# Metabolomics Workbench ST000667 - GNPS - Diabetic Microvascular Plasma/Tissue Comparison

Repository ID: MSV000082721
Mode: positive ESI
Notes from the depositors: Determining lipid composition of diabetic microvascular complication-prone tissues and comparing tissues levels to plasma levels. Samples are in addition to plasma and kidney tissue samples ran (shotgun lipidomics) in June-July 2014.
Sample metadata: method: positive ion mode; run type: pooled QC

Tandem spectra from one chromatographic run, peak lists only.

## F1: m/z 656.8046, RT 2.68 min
526.1785:5 527.1828:11 581.2407:7 582.2454:11 583.2475:44 637.3010:19 639.3096:100 656.8091:3

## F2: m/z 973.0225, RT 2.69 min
525.1799:3 581.2415:18 582.2448:7 637.3023:100 638.3074:50 654.3293:27 655.3333:13

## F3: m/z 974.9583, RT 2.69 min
525.1780:3 581.2407:18 582.2420:4 637.3024:100 638.3030:23 639.3055:17 640.3101:7 654.3272:18 655.3381:4 659.2839:71 974.9559:50

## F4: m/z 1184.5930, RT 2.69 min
397.2007:6 531.2721:100 548.2991:11 637.3010:6 1184.5901:36

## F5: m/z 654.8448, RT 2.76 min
337.0226:6 393.0849:5 469.1158:3 525.1777:16 581.2396:59 637.3013:100 638.3054:9

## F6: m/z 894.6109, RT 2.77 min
151.0963:48 347.3146:53 364.3408:100 531.2723:24 894.5988:17

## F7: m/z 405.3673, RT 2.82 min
59.0628:67 116.9666:5 195.0356:6 212.9367:3 214.9256:3 222.8835:6 238.9172:8 241.0217:3 259.0352:7 282.9612:5 284.9247:4 319.2875:7 387.3369:3 405.3647:100

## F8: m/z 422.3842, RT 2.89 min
57.0723:5 89.0613:12 133.0852:7 151.0960:20 195.0347:11 319.2827:100 405.3548:31 422.3815:32

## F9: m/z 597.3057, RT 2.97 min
59.0629:21 455.1304:1 537.2849:1 562.1437:2 595.3815:1 597.3055:100

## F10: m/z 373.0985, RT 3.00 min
73.0497:14 250.9773:9 252.9657:19 267.0117:14 268.0016:7 268.9957:42 270.9746:6 271.9351:7 283.0407:7 283.0588:6 287.0094:9 355.0695:14 357.0659:100 373.0978:34

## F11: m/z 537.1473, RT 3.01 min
73.0479:4 207.0290:6 223.0629:26 266.9970:28 268.9789:5 281.0492:24 285.0071:9 297.0845:5 299.0612:4 341.0189:5 355.0689:99 371.0998:100 481.1549:11 519.1324:7

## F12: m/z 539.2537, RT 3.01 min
159.0813:23 223.0633:17 225.0594:14 266.9984:15 268.9976:17 281.0513:15 355.0670:28 356.0714:28 357.0682:98 371.1006:41 372.1020:31 373.0970:100 483.1695:13 539.2530:71

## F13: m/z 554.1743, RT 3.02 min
207.0318:15 223.0632:57 225.0422:8 266.9984:29 281.0501:40 285.0086:10 297.0814:13 299.0607:9 341.0167:7 355.0681:100 371.0993:74 519.1360:9 537.1465:11 554.1726:16

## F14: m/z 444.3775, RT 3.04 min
59.0631:100 217.9664:5 444.3755:97

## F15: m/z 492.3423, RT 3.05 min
209.0291:3 251.0444:6 307.1119:9 320.3326:21 338.3413:15 363.1703:20 384.1259:3 385.1167:11 419.2310:12 457.1972:7 474.3250:3 474.3405:5 475.2940:29 492.3438:100

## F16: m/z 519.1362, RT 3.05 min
147.0656:14 149.0457:12 221.0830:6 223.0608:4 248.9893:5 265.0226:4 281.0502:100 297.0846:7 299.0601:15 326.9657:42 341.0182:9 415.0334:23 503.1072:34 519.1385:43

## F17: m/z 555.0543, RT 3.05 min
207.0327:17 223.0638:44 224.0645:25 225.0427:8 266.9995:29 267.9996:20 281.0514:35 282.0525:27 297.0815:8 355.0703:76 356.0710:100 371.1008:76 372.1018:98 538.1451:11

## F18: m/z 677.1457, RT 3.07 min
59.0626:72 61.9403:3 474.9870:9 535.9636:9 564.0746:34 596.5246:5 617.1774:15 617.1999:17 642.2321:10 677.1377:100

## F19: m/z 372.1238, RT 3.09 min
73.0491:13 250.9653:5 251.9663:8 266.9978:17 267.9980:36 269.9781:9 282.0533:9 285.0080:4 286.0103:11 355.0683:3 355.1068:4 356.0702:100

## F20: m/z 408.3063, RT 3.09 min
81.0211:19 149.0219:12 179.1311:10 195.1215:10 206.1534:22 220.1693:9 221.1750:59 248.1620:15 250.1768:100 266.1698:40 362.2982:33 391.3310:13 406.2941:21 408.3062:72

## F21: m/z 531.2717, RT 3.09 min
119.0861:66 133.0648:13 135.0795:2 235.1492:3 243.1018:2 263.1263:13 307.1168:5 397.1985:13 411.1782:9 531.2715:100

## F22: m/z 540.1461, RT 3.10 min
223.0635:36 326.9647:40 355.0686:30 356.0681:52 357.0737:75 358.0665:74 372.1013:33 373.0927:73 374.1023:62 400.9845:93 415.0376:81 489.0522:34 505.0845:100 523.0933:61

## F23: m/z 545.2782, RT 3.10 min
144.9454:4 165.0307:6 183.0403:19 229.0033:35 379.1073:12 435.1677:100 545.2808:27

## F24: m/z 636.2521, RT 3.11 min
100.1123:9 197.0785:9 384.9484:20 402.9626:11 446.9688:19 463.0032:51 464.9802:12 525.0147:100 541.0475:61 543.0320:14 576.0931:17 576.1136:12 601.0809:12 636.2571:20

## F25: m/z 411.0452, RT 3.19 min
217.0172:100 322.3067:7 411.0451:21

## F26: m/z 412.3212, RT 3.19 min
59.0647:6 217.0176:100 218.0206:95 232.9833:8 250.9843:5 275.2578:49 293.0014:11 323.3087:11 324.3156:6 330.2444:16 351.3095:15 352.3093:53 395.2978:8 395.3515:10

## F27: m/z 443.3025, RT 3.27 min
309.2090:24 323.2249:100 327.2196:9 341.2348:33 359.2456:4 383.2458:29 401.2604:6

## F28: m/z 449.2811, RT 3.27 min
104.9943:8 117.0112:26 147.0222:27 147.1205:7 195.0350:6 243.0170:54 260.9618:9 315.2302:24 356.0672:32 367.2839:100 367.3112:12 389.2624:26 393.0588:24 417.1660:46

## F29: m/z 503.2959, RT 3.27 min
309.2093:28 323.2251:100 327.2203:11 341.2351:37 359.2415:4 383.2487:32 401.2592:7 443.2678:48

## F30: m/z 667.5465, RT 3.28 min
219.1761:5 309.2100:41 323.2237:100 327.2206:18 341.2344:45 383.2486:11 401.2680:5 607.4966:92 625.4839:3 625.5051:7 625.5268:6 650.4501:6

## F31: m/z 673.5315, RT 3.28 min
329.2420:100 367.2773:15 389.2663:4 613.4973:4 631.5256:7 673.5328:58

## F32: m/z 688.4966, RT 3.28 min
133.0657:1 161.0988:1 177.0916:18 227.1283:2 400.9910:5 417.0267:4 575.0823:6 630.5117:3 688.4927:100

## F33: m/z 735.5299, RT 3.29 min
59.0607:5 390.2567:3 391.3566:4 451.2711:6 615.2335:15 633.5328:5 675.5286:9 675.5524:2 700.1474:2 717.3024:6 735.5234:100

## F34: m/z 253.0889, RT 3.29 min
59.0631:36 88.9369:4 114.9532:4 116.9682:87 134.9777:5 152.9898:4 195.0359:100 253.0902:14

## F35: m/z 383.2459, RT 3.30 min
323.2249:100 341.2370:37 383.2441:13

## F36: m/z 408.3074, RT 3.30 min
81.0204:18 94.0271:11 149.0232:7 150.0876:8 178.1195:12 192.1361:7 206.1489:18 220.1678:11 221.1730:85 222.1830:7 250.1768:100 266.1728:26 362.3053:25 408.3046:58

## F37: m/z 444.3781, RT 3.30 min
59.0629:89 310.2129:4 323.2210:12 324.2298:28 328.2259:3 341.2372:5 342.2427:12 384.2525:7 444.3768:100

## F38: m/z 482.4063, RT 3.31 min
133.0860:8 177.1111:7 223.0588:4 225.0658:6 283.1719:46 299.0660:7 323.2216:9 357.0670:12 373.0995:10 447.1238:5 465.3649:5 465.3889:4 466.0222:4 482.4093:100

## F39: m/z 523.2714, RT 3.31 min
217.0189:24 239.0001:100 329.2407:7 405.2169:12 450.1319:13 463.1992:3 463.2402:16 463.2812:10 464.3891:13 523.2693:56

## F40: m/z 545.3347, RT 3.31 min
59.0646:20 119.0887:17 133.0999:14 195.0339:18 201.0432:27 323.2201:33 336.2816:13 483.2041:15 485.1978:31 485.2290:48 485.2818:27 486.9449:12 527.3728:20 545.3269:100

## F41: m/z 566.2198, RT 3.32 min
133.0641:7 161.0948:21 195.0355:8 266.9958:11 281.0494:43 299.0616:15 329.0004:11 355.0693:55 371.0514:11 371.1034:100 372.0572:29 531.1391:17 531.1733:7 531.1959:7

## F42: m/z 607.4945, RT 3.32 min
59.0624:10 323.2242:100 341.2326:20 341.2398:15 356.0714:18 413.2635:13 427.1913:7 487.2268:7 517.1553:14 547.2569:56 549.3360:11 563.2681:28 565.2460:7 572.1793:15

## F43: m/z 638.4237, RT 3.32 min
59.0630:28 253.0906:2 386.9512:3 448.9657:4 464.9936:8 466.9803:2 526.0118:2 527.0167:15 542.0469:3 543.0486:12 582.2437:2 603.0830:11 621.1006:3 638.4258:100

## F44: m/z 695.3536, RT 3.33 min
59.0617:10 59.0711:2 217.0158:10 411.0446:13 695.3547:100

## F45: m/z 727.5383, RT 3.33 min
195.0337:14 253.0979:9 309.2088:9 323.2241:43 341.2364:25 383.2425:17 441.9887:14 442.9887:9 443.2629:35 533.3743:12 607.4865:34 607.5139:13 667.5177:100 727.5282:16

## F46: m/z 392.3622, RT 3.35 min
59.0629:100 149.0243:30 150.0269:12 204.1922:6 205.2077:9 234.2056:36 271.9428:22 331.9917:6 351.3186:10

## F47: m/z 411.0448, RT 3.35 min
217.0168:100 322.3019:7 411.0429:25

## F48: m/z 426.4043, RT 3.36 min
57.0703:4 59.0631:69 114.0958:3 181.0807:3 239.1473:25 426.4010:100

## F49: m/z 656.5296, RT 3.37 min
354.1914:4 583.2291:4 583.2751:7 639.3362:100 656.5276:11

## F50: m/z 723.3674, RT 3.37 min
59.0628:4 195.0383:1 379.0522:5 411.0419:1 628.1022:4 663.0779:11 723.3779:100

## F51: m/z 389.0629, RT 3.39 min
116.9677:36 134.9772:6 195.0351:100 371.0563:16 389.0627:8

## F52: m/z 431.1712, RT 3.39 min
73.0485:5 116.9664:11 161.0381:11 179.0501:5 195.0343:57 237.0822:73 237.1664:3 243.0198:3 279.1089:2 326.9784:8 343.0095:14 375.1167:5 431.1749:100

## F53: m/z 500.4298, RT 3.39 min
59.0511:3 85.0301:13 217.0179:57 339.2052:20 375.2083:3 441.9861:22 500.4340:100

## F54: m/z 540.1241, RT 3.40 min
73.0475:6 207.0305:7 223.0627:21 225.0486:7 314.9399:8 341.0213:14 400.9812:100 415.0172:7 415.0345:16 489.0436:44 489.0673:11 505.0832:61 523.0931:89 540.1251:51

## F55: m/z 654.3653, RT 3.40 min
353.1860:4 581.2706:11 637.3202:100

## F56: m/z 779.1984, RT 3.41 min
59.0609:3 59.0668:3 224.0652:3 281.0598:5 299.0559:5 353.1967:4 356.0736:16 371.1053:3 393.0915:4 610.8850:3 637.3134:4 637.3253:10 637.3473:9 779.1902:100

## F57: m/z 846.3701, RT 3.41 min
195.0405:5 263.1271:4 279.1198:9 439.2379:4 551.2385:18 660.5907:5 695.2736:8 698.0891:5 829.1695:4 829.3403:100 846.3624:80

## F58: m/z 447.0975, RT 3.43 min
59.0637:24 116.9659:9 116.9723:3 195.0368:59 207.0306:22 223.0606:100 253.0915:36 324.9300:16 340.8969:5 341.0121:55 359.0441:5 371.0471:28 386.9669:17 429.0804:12

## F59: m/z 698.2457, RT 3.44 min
267.1354:10 309.1462:78 355.0699:91 524.9730:21 525.0062:13 587.0219:40 603.0099:14 603.0419:19 638.3185:24 663.0516:20 663.1920:15 663.2127:16 681.2676:26 698.2402:100

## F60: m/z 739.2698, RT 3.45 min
59.0623:11 219.1805:4 460.9527:6 461.9476:7 538.0190:3 549.0098:3 550.0270:11 618.9312:4 626.0704:5 676.9637:4 679.0105:7 679.1503:5 722.1981:3 739.2715:100
